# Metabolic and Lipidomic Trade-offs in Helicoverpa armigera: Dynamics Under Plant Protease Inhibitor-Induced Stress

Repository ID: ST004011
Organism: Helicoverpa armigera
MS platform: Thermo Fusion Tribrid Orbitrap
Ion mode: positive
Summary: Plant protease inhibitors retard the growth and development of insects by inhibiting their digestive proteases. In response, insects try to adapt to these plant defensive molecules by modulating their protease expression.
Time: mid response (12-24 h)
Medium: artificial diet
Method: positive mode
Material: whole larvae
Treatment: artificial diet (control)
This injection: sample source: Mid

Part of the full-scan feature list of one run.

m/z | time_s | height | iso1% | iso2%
758.529 | 555 | 4.2e5 | 40 | 8
523.351 | 555 | 4.1e5 | 32 | -
702.503 | 555 | 3.3e5 | 47 | 12
624.516 | 555 | 3.0e5 | 41 | -
540.423 | 555 | 2.7e5 | 40 | -
407.365 | 555 | 2.6e5 | 34 | -
529.433 | 555 | 1.9e5 | 35 | -
442.402 | 555 | 6.6e4 | - | -
645.466 | 555 | 5.1e4 | - | -
868.503 | 555 | 4.9e4 | 53 | -
780.512 | 555 | 4.2e4 | - | -
516.438 | 555 | 4.2e4 | - | -
541.563 | 557 | 7.3e5 | 36 | 9
629.471 | 557 | 4.3e5 | 35 | -
800.516 | 557 | 3.2e5 | 52 | -
366.370 | 557 | 1.6e5 | 25 | -
434.303 | 557 | 1.5e5 | 26 | -
479.527 | 557 | 9.0e4 | 40 | -
429.348 | 557 | 8.8e4 | - | -
652.547 | 557 | 3.6e4 | - | -
488.443 | 557 | 3.5e4 | - | -
850.539 | 559 | 6.9e5 | 51 | 12
653.437 | 559 | 3.2e5 | 34 | -
698.494 | 559 | 2.8e5 | 52 | 12
855.494 | 559 | 1.9e5 | 58 | -
407.288 | 559 | 1.7e5 | - | -
877.477 | 559 | 1.3e5 | 44 | -
589.479 | 559 | 8.8e4 | - | -
590.473 | 559 | 7.7e4 | 42 | -
619.476 | 559 | 6.9e4 | - | -
945.463 | 559 | 4.7e4 | - | -
609.505 | 559 | 4.2e4 | - | -
651.527 | 559 | 3.9e4 | - | -
649.498 | 561 | 5.5e5 | 41 | 9
833.513 | 561 | 1.7e5 | 53 | -
644.542 | 561 | 1.6e5 | 47 | -
900.554 | 561 | 1.2e5 | - | -
697.474 | 561 | 1.1e5 | 53 | -
635.520 | 561 | 7.3e4 | - | -
971.478 | 561 | 6.9e4 | 70 | -
732.513 | 561 | 5.0e4 | - | -
535.393 | 561 | 4.6e4 | - | -
572.485 | 561 | 4.1e4 | - | -
631.476 | 563 | 1.5e5 | - | -
414.428 | 563 | 5.2e4 | - | -
293.245 | 563 | 3.3e4 | - | -
670.558 | 565 | 5.6e5 | 40 | 8
881.510 | 565 | 3.0e5 | 52 | 14
859.528 | 565 | 2.4e5 | 47 | -
903.492 | 565 | 1.3e5 | 67 | -
823.560 | 565 | 1.2e5 | - | -
990.661 | 565 | 1.1e5 | 51 | -
642.526 | 565 | 9.8e4 | - | -
421.326 | 565 | 9.2e4 | - | -
578.508 | 565 | 6.9e4 | - | -
697.568 | 565 | 6.5e4 | - | -
581.450 | 565 | 5.5e4 | - | -
724.485 | 565 | 4.2e4 | - | -
390.368 | 565 | 4.2e4 | - | -
429.402 | 565 | 3.7e4 | - | -
1039.466 | 565 | 3.5e4 | - | -
774.560 | 566 | 6.9e5 | 46 | 15
655.487 | 566 | 4.4e5 | 43 | 9
661.524 | 566 | 4.2e5 | 43 | -
395.386 | 566 | 3.6e5 | 29 | -
647.482 | 566 | 1.7e5 | 45 | -
650.531 | 566 | 1.5e5 | - | -
615.495 | 566 | 1.5e5 | 41 | -
417.367 | 566 | 1.5e5 | 29 | -
598.449 | 566 | 1.2e5 | - | -
482.526 | 566 | 9.8e4 | 36 | -
568.453 | 566 | 8.4e4 | - | -
517.341 | 566 | 8.0e4 | - | -
726.503 | 566 | 7.8e4 | - | -
691.487 | 566 | 7.6e4 | 41 | -
796.542 | 566 | 7.5e4 | - | -
653.530 | 566 | 5.3e4 | - | -
804.599 | 566 | 5.3e4 | - | -
577.441 | 566 | 4.7e4 | - | -
439.423 | 566 | 3.5e4 | - | -
445.787 | 566 | 3.4e4 | - | -
621.443 | 568 | 2.3e5 | 33 | -
596.511 | 568 | 1.7e5 | - | -
615.435 | 568 | 1.3e5 | 34 | -
511.324 | 568 | 1.1e5 | - | -
689.430 | 568 | 9.1e4 | - | -
280.233 | 568 | 8.7e4 | - | -
619.500 | 568 | 7.0e4 | - | -
489.813 | 568 | 6.2e4 | - | -
608.521 | 568 | 5.4e4 | - | -
298.244 | 568 | 5.0e4 | - | -
698.589 | 568 | 4.2e4 | - | -
763.493 | 568 | 4.2e4 | - | -
607.509 | 568 | 3.5e4 | - | -
877.800 | 568 | 3.4e4 | - | -
622.537 | 570 | 3.1e5 | 44 | -
621.516 | 570 | 3.0e5 | 40 | -
691.534 | 570 | 2.4e5 | - | -
766.533 | 570 | 2.4e5 | 48 | 16
695.506 | 570 | 2.2e5 | 41 | -
687.475 | 570 | 1.6e5 | - | -
709.569 | 570 | 1.0e5 | - | -
879.736 | 570 | 7.2e4 | 43 | -
603.456 | 570 | 4.7e4 | - | -
881.752 | 570 | 4.4e4 | - | -
601.441 | 570 | 3.6e4 | - | -
582.542 | 570 | 3.6e4 | - | -
339.287 | 570 | 3.5e4 | - | -
731.602 | 570 | 3.3e4 | - | -
497.537 | 572 | 8.0e4 | - | -
976.739 | 572 | 7.5e4 | - | -
759.495 | 572 | 5.8e4 | - | -
428.382 | 572 | 5.4e4 | - | -
794.528 | 572 | 5.2e4 | - | -
628.459 | 572 | 4.8e4 | - | -
570.469 | 572 | 4.1e4 | - | -
610.573 | 572 | 3.8e4 | - | -
797.546 | 572 | 3.3e4 | - | -
750.500 | 574 | 1.7e5 | - | -
740.518 | 574 | 1.6e5 | - | -
661.511 | 574 | 1.4e5 | - | -
745.497 | 574 | 8.6e4 | - | -
640.511 | 574 | 4.8e4 | - | -
523.433 | 574 | 4.0e4 | - | -
482.490 | 576 | 5.2e5 | 38 | -
788.539 | 576 | 5.0e5 | 61 | -
762.523 | 576 | 4.6e5 | 44 | -
648.516 | 576 | 3.2e5 | 57 | -
405.272 | 576 | 2.4e5 | - | -
613.620 | 576 | 1.7e5 | - | -
555.350 | 576 | 9.5e4 | - | -
353.230 | 576 | 5.8e4 | - | -
429.086 | 576 | 5.4e4 | - | -
509.079 | 578 | 5.9e5 | - | -
533.453 | 578 | 5.4e5 | - | -
758.565 | 578 | 5.3e5 | 42 | -
614.568 | 578 | 5.2e5 | 15 | -
686.471 | 578 | 4.9e5 | - | -
512.428 | 578 | 4.2e5 | - | -
512.579 | 578 | 3.7e5 | - | -
447.114 | 578 | 3.6e5 | - | -
818.585 | 578 | 3.6e5 | 71 | -
828.471 | 578 | 3.1e5 | 26 | -
806.489 | 578 | 3.0e5 | 50 | -
822.557 | 578 | 2.9e5 | - | -
717.522 | 578 | 2.6e5 | - | -
651.525 | 578 | 2.5e5 | - | -
703.534 | 578 | 2.5e5 | 32 | -
412.412 | 578 | 2.4e5 | - | -
362.924 | 578 | 2.3e5 | - | -
313.271 | 578 | 1.9e5 | - | -
685.508 | 579 | 8.5e5 | 44 | -
1045.975 | 579 | 7.3e5 | 79 | 26
512.458 | 579 | 4.9e5 | - | -
785.539 | 579 | 9.7e4 | - | -
712.487 | 581 | 5.4e5 | 46 | -
733.506 | 581 | 3.4e5 | 35 | -
707.490 | 581 | 2.1e5 | - | -
467.799 | 581 | 1.6e5 | - | -
467.298 | 581 | 1.6e5 | - | -
758.492 | 581 | 1.6e5 | - | -
782.529 | 581 | 1.4e5 | - | -
869.479 | 581 | 1.3e5 | - | -
309.240 | 581 | 1.1e5 | - | -
355.282 | 581 | 1.1e5 | - | -
256.262 | 581 | 1.1e5 | - | -
515.958 | 583 | 5.3e5 | - | -
762.502 | 583 | 4.5e5 | 44 | -
489.311 | 583 | 1.9e5 | - | -
713.530 | 583 | 1.7e5 | - | -
490.422 | 583 | 5.8e4 | - | -
512.406 | 585 | 1.4e5 | - | -
423.272 | 585 | 5.0e4 | - | -
613.440 | 587 | 5.4e5 | 34 | -
366.370 | 587 | 1.7e5 | - | -
340.355 | 587 | 7.6e4 | - | -
850.453 | 588 | 6.5e5 | 41 | -
608.485 | 588 | 6.1e5 | - | -
677.529 | 588 | 3.9e5 | - | -
427.375 | 588 | 3.8e5 | 21 | -
605.471 | 588 | 3.7e5 | 43 | -
942.843 | 588 | 3.4e5 | - | -
657.503 | 588 | 3.3e5 | - | -
573.445 | 588 | 3.3e5 | - | -
658.507 | 588 | 2.6e5 | - | -
700.514 | 588 | 2.4e5 | - | -
475.386 | 588 | 2.3e5 | - | -
699.540 | 588 | 2.2e5 | - | -
619.501 | 588 | 2.1e5 | - | -
620.521 | 588 | 2.0e5 | - | -
632.491 | 588 | 2.0e5 | - | -
701.516 | 588 | 1.9e5 | - | -
603.456 | 588 | 1.8e5 | - | -
655.473 | 588 | 1.7e5 | - | -
619.487 | 588 | 1.7e5 | - | -
449.357 | 588 | 1.5e5 | - | -
512.603 | 588 | 1.5e5 | - | -
681.479 | 588 | 1.2e5 | - | -
279.157 | 588 | 9.7e4 | - | -
565.479 | 588 | 9.4e4 | - | -
